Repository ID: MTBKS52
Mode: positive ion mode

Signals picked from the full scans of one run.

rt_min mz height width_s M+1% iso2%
11.46 532.360 1.4e1 5 - -
11.46 156.985 7.1e0 4 - -
11.47 113.019 2.0e1 7 - -
11.48 279.240 8.7e0 2 - -
11.48 333.253 3.6e1 6 - -
11.48 142.996 4.1e0 4 - -
11.48 578.267 3.0e0 4 - -
11.48 562.288 3.0e0 4 - -
11.49 469.232 2.4e1 5 - -
11.49 143.964 2.3e1 5 - -
11.49 130.969 2.2e1 14 - -
11.49 597.300 1.4e1 3 - -
11.49 145.957 1.0e1 3 - -
11.49 114.019 8.5e0 4 - -
11.49 571.233 6.7e0 5 - -
11.49 102.034 6.1e0 3 - -
11.49 142.962 3.4e0 9 - -
11.51 178.996 4.1e0 7 - -
11.52 140.998 1.6e1 6 - -
11.52 101.515 7.1e0 5 - -
11.52 529.261 6.1e0 2 - -
11.52 149.953 6.1e0 3 - -
11.53 479.301 3.5e1 3 - -
11.53 101.508 8.1e0 7 - -
11.53 228.206 2.0e0 3 - -
11.53 101.011 7.1e0 2 - -
11.53 117.964 6.2e0 4 - -
11.53 182.194 4.1e0 3 - -
11.54 128.955 2.2e1 8 - -
11.55 333.247 2.6e1 4 - -
11.55 100.010 1.1e1 6 - -
11.55 112.091 4.1e0 3 - -
11.56 282.104 4.1e0 5 - -
11.58 507.276 1.1e1 5 - -
11.58 110.523 5.1e0 4 - -
11.58 547.396 3.0e0 7 - -
11.58 522.525 3.0e0 5 - -
11.59 579.293 3.0e1 3 - -
11.59 100.966 3.0e0 3 - -
11.59 117.959 1.0e1 5 - -
11.59 111.930 3.0e0 4 - -
11.61 113.968 3.8e1 11 - -
11.62 114.015 5.8e0 3 - -
11.63 139.995 3.4e1 4 - -
11.63 111.523 2.6e1 16 - -
11.63 113.016 1.5e1 6 - -
11.63 137.970 1.0e1 3 - -
11.63 169.984 8.1e0 5 - -
11.63 636.122 3.0e0 4 - -
11.64 112.518 2.3e1 20 - -
11.64 469.248 2.4e1 5 - -
11.64 101.073 1.2e1 5 - -
11.65 333.248 2.8e1 3 - -
11.65 102.130 5.1e0 6 - -
11.65 472.182 3.0e0 4 - -
11.66 335.160 8.1e0 6 - -
11.67 115.970 1.6e1 2 - -
11.69 489.261 2.3e1 5 - -
11.69 143.064 4.1e0 3 - -
11.69 338.290 9.1e0 4 - -
11.69 130.007 8.5e0 6 - -
11.69 313.916 8.1e0 5 - -
11.69 463.220 3.0e0 3 - -
11.70 522.296 2.8e1 9 - -
11.70 529.264 6.2e0 3 - -
11.71 110.019 2.8e1 4 - -
11.71 143.962 2.4e1 9 - -
11.71 145.955 1.7e1 5 - -
11.72 579.297 2.8e1 6 - -
11.72 159.966 8.1e0 4 - -
11.73 532.356 8.1e0 3 - -
11.73 111.685 2.0e0 3 - -
11.74 280.235 1.3e1 8 - -
11.74 295.887 4.1e0 3 - -
11.74 116.970 2.0e0 4 - -
11.75 496.349 2.5e1 5 - -
11.75 140.996 1.6e1 3 - -
11.75 100.015 1.0e1 11 - -
11.75 561.265 6.1e0 3 - -
11.76 489.255 2.6e1 3 - -
11.76 337.287 2.2e1 4 - -
11.76 580.300 1.2e1 6 - -
11.76 243.887 1.0e1 6 - -
11.76 471.256 9.1e0 3 - -
11.76 634.219 4.1e0 6 - -
11.77 112.124 3.0e0 4 - -
11.78 130.970 1.7e1 8 - -
11.79 125.972 7.7e0 3 - -
11.79 111.770 2.0e0 4 - -
11.80 101.010 5.1e0 5 - -
11.80 108.965 6.1e0 4 - -
11.81 489.268 2.0e1 6 - -
11.81 337.271 1.5e1 4 - -
11.81 102.129 6.1e0 5 - -
11.83 165.989 1.6e1 5 - -
11.83 145.962 1.1e1 6 - -
11.84 184.990 3.3e1 12 - -
11.84 115.967 2.2e1 11 - -
11.84 156.983 1.4e1 4 - -
11.85 433.246 9.1e0 3 - -
11.85 577.389 4.1e0 5 - -
11.86 143.967 2.2e1 3 - -
11.86 115.970 1.8e1 7 - -
11.86 101.073 1.5e1 5 - -
11.87 528.429 2.9e1 4 - -
11.87 572.448 1.4e1 5 - -
11.87 262.230 4.1e0 3 - -
11.88 128.956 2.6e1 17 - -
11.88 241.893 1.5e1 3 - -
11.88 223.994 8.1e0 3 - -
11.89 165.992 1.1e1 5 - -
11.90 163.990 7.1e0 3 - -
11.90 127.973 4.1e0 7 - -
11.91 486.407 4.4e0 3 - -
11.91 161.973 2.0e0 5 - -
11.92 512.423 6.1e0 7 - -
11.93 241.891 2.1e1 6 - -
11.93 101.512 9.1e0 3 - -
11.93 167.987 4.1e0 4 - -
11.94 445.330 3.8e1 6 - -
11.94 143.963 3.7e1 16 - -
11.94 113.018 1.8e1 19 - -
11.94 112.521 1.7e1 10 - -
11.94 411.349 7.1e0 4 - -
11.94 116.974 3.0e0 5 - -
11.95 410.355 2.9e1 6 - -
11.95 529.425 9.2e0 6 - -
11.95 394.349 4.1e0 4 - -
11.95 489.151 4.1e0 4 - -
11.96 153.983 4.1e0 5 - -
11.96 303.881 4.1e0 5 - -
11.97 579.299 1.9e1 4 - -
11.97 114.971 6.1e0 5 - -
11.98 115.965 2.1e1 7 - -
12.00 454.291 2.7e1 3 - -
12.00 424.370 2.7e1 5 - -
12.00 145.959 1.5e1 7 - -
12.00 572.444 1.0e1 4 - -
12.00 314.240 5.1e0 3 - -
12.01 336.292 2.1e1 6 - -
12.01 113.015 1.8e1 8 - -
12.01 100.013 1.0e1 5 - -
12.01 171.995 5.1e0 7 - -
12.01 543.415 5.1e0 4 - -
12.01 103.956 3.0e0 5 - -
12.02 379.312 3.7e1 12 - -
12.02 137.967 9.1e0 5 - -
12.02 114.968 7.1e0 3 - -
12.03 112.518 2.2e1 7 - -
12.03 423.343 2.0e1 8 - -
12.03 368.326 3.0e0 6 - -
12.04 416.331 1.0e1 4 - -
12.04 149.955 9.1e0 6 - -
12.04 328.255 3.0e0 5 - -
12.05 101.075 1.1e1 5 - -
12.05 499.379 5.1e0 4 - -
12.07 446.320 8.0e0 6 - -
12.07 100.961 3.0e0 3 - -
12.08 434.231 6.1e0 4 - -
12.08 327.253 5.7e0 4 - -
12.08 484.382 3.2e1 3 - -
12.08 102.014 4.1e0 6 - -
12.08 456.402 3.0e0 5 - -
12.08 127.969 3.0e0 4 - -
12.09 366.336 3.1e1 9 - -
12.09 113.520 3.0e0 4 - -
12.10 114.014 5.1e0 9 - -
12.10 182.206 2.0e0 6 - -
12.11 128.956 2.6e1 15 - -
12.11 101.068 1.5e1 5 - -
12.11 101.512 9.1e0 5 - -
12.12 100.012 9.1e0 6 - -
12.12 112.958 5.9e0 4 - -
12.13 245.884 9.1e0 2 - -
12.13 529.418 6.1e0 3 - -
12.13 112.101 3.0e0 5 - -
12.13 415.309 2.4e1 6 - -
12.13 115.966 2.2e1 10 - -
12.13 158.009 1.1e1 5 - -
12.13 108.965 5.1e0 6 - -
12.13 102.509 4.2e0 3 - -
12.13 102.089 4.1e0 4 - -
12.14 113.966 3.5e1 3 - -
12.14 446.333 7.1e0 2 - -
12.14 201.969 3.3e0 4 - -
12.15 145.964 1.0e1 6 - -
12.16 141.001 1.9e1 3 - -
12.16 542.419 8.5e0 2 - -
12.16 100.959 3.0e0 3 - -
12.16 393.217 2.0e0 5 - -
12.18 143.968 3.3e1 4 - -
12.18 489.341 1.1e1 4 - -
12.18 195.999 5.1e0 5 - -
12.19 357.265 3.5e1 3 - -
12.19 295.230 3.0e0 5 - -
12.19 142.955 3.0e0 4 - -
12.19 111.522 3.5e1 33 - -
12.19 184.989 3.2e1 16 - -
12.19 423.339 1.1e1 3 - -
12.19 110.520 9.1e0 3 - -
